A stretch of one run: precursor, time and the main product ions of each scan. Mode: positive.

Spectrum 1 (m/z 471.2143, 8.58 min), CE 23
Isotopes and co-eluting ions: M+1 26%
471.2141 100
280.9072 5
192.2432 5
235.1638 5
209.1663 5

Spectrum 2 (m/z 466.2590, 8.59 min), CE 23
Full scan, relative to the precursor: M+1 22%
202.0658 100
173.2144 69
211.2268 69
246.0808 69
326.8110 68
164.9009 66
83.0036 65
107.9324 61

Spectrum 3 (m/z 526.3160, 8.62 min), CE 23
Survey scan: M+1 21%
327.2019 100
202.0658 90
441.2248 75
232.1864 53
343.9036 53
185.8313 50
283.8306 48
55.9926 47

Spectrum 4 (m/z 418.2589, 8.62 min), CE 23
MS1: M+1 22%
234.8024 100
202.2119 98
160.0514 96
140.8878 93
367.6949 86
54.0331 86
237.9971 85
50.0546 84

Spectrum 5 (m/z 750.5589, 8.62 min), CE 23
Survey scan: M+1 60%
88.1120 100
663.4558 15
533.1478 15
707.5483 14
131.1498 13
147.1543 13
624.9258 12

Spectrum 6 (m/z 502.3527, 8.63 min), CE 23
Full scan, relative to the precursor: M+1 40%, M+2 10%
415.0362 100
202.0657 90
299.0617 77
202.8750 50
372.6597 48
490.8490 47
494.7516 45
310.8427 45
249.9806 45
469.5708 44
106.9428 44
241.1857 43
289.8908 42

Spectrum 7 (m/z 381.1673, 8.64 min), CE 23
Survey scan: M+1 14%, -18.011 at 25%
381.1671 100
103.8507 1

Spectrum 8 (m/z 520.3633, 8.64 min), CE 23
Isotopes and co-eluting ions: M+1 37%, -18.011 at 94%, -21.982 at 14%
147.1905 100
266.0991 93
134.9822 90
192.9043 82

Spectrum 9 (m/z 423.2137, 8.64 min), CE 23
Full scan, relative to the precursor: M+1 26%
423.2140 100
99.1303 2
368.0862 2
87.0662 2
72.0660 2
230.1849 2

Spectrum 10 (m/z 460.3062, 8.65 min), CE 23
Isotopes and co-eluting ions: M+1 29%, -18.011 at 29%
120.9338 100
447.2591 97
72.5877 92
110.3570 91
252.7503 90
86.3343 88
60.6574 84
182.4886 82
110.4997 78

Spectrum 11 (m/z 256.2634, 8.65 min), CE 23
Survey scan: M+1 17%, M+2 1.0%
256.2632 100

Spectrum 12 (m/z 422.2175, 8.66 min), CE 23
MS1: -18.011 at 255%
231.9229 100
54.9287 95
66.9390 91
154.0189 91
356.2250 90
135.8542 89

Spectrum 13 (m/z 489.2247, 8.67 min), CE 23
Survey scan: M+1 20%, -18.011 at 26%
489.2251 100
433.2505 4
377.1882 3
418.9942 2
477.4304 1
112.9927 1
180.0547 1
484.2444 1
308.3074 1
175.0005 1
88.9777 1
333.2850 1

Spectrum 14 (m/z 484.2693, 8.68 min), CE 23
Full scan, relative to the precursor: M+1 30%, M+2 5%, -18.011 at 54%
484.2752 100
399.1773 25
467.3578 13
156.9927 12
133.0860 11
118.0332 11
475.7163 11
284.7022 11
459.3342 11
415.7065 10
209.1161 10
58.9665 10
266.0561 10
238.0706 10
271.8724 10
175.7835 10
202.8001 10
164.0613 10
65.9207 9
168.1414 9
60.9782 9

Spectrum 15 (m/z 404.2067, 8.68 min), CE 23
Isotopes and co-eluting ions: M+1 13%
132.8845 100
104.0199 99
131.0276 86
100.1209 78

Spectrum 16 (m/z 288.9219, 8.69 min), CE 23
220.9344 100
90.9766 89
63.0594 31
55.0174 26
58.0145 25

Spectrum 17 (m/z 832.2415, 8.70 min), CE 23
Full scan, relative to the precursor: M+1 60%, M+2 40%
355.0703 100
299.0614 43
239.0951 17
281.0518 16
429.0893 14
359.0286 11
415.0375 11
221.0848 11
390.7277 9
503.0987 8
307.1628 8
175.1506 7

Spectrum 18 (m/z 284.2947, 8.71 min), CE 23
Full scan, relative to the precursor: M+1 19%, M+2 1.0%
284.2946 100

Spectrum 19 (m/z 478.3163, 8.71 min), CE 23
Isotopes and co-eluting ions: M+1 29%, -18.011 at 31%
202.0659 100
283.3082 60
268.9888 58
80.9482 56
110.9790 55
200.0370 54
188.0827 53
211.0598 50
52.0014 49
210.0379 49

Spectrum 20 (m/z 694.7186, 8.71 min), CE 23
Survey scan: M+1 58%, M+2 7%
593.5978 100
327.3369 19
309.3274 15
202.0890 14
102.1278 13
325.3603 8
284.3332 7
364.0832 7
658.6591 7
78.9771 7
530.8873 7
83.8834 6
226.1405 6

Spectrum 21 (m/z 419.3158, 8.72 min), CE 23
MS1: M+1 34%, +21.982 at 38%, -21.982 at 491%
114.0561 100
52.0082 95
124.0970 90
54.0382 88
70.9207 88

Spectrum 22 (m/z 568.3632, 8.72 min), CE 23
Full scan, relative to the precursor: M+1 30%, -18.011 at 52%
415.4681 100
310.3058 99
269.1023 97
250.0926 97
112.9808 93
350.1097 91
74.9550 90

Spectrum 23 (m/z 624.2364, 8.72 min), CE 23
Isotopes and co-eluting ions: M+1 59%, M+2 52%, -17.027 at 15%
295.1033 100
380.3054 54
355.2144 53
444.8548 50
269.8916 47
96.0021 46

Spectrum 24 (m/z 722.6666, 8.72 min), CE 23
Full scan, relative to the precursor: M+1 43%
663.4550 100
80.9481 41
385.8850 37
141.0012 36
272.8893 34
592.0521 33
614.2525 33
589.7991 32
275.9813 32
313.9447 30

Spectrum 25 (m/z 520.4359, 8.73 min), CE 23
151.1635 100
486.2577 98
374.0920 96
295.9220 96
119.9915 93
177.9334 92
141.0718 92
58.9279 88
160.1598 87
336.7583 85

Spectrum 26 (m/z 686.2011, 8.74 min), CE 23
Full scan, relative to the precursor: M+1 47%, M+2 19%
431.0864 100
429.0878 52
430.0894 46
355.0697 37
357.0675 34
359.0293 28
361.0260 25
686.2023 24
356.0712 17
360.0298 16
221.0846 14
239.0937 14
491.0536 8
341.0172 8
295.1026 8
241.0926 8
299.0607 7
167.0550 7
565.5154 7
587.4991 7
566.5162 6
343.0180 6
213.2508 6
375.4263 6
91.0571 6
342.0168 6
297.1006 6
353.7750 6

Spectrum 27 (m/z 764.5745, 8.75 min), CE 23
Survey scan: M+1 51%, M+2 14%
102.1276 100
663.4521 25
607.3901 17
491.3732 9
575.5029 8
467.3728 4
85.1011 4
500.3965 4
341.7608 3
127.0145 3
502.2297 3
251.8292 3
420.5119 3
544.8298 2
130.1051 2
496.0954 2
94.9198 2
224.2759 2
88.9904 2

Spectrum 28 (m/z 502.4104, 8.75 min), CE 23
299.0618 100
415.0368 89
265.7069 54
58.9541 52
346.8875 51
138.0012 45
145.1780 44
224.7908 43
311.6661 43
374.7245 42

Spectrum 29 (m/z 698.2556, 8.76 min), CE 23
102.1277 100
221.0846 46
369.1224 45
239.0950 44
295.1040 34
557.4741 20
372.4395 18
207.9366 17
75.9807 17
88.0845 17
605.6889 16
372.8014 16
214.9010 16
239.9718 16

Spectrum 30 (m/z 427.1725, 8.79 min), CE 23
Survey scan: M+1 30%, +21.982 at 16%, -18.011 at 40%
427.1725 100
81.0699 4
232.9648 4
63.9751 3
224.9324 3
404.1978 3
376.4363 3

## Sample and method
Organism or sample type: Homo sapiens
Mass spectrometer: Thermo Orbitrap Exploris 240
Preparation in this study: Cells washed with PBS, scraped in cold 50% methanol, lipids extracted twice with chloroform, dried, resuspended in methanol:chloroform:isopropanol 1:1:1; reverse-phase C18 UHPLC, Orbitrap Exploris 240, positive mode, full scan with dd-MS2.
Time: 48 hours post infection
Material: cultured fibroblast cells
Strain: HFF-hTERT fibroblasts
Treatment: HCMV infection (TB40/E-GFP)
Dataset: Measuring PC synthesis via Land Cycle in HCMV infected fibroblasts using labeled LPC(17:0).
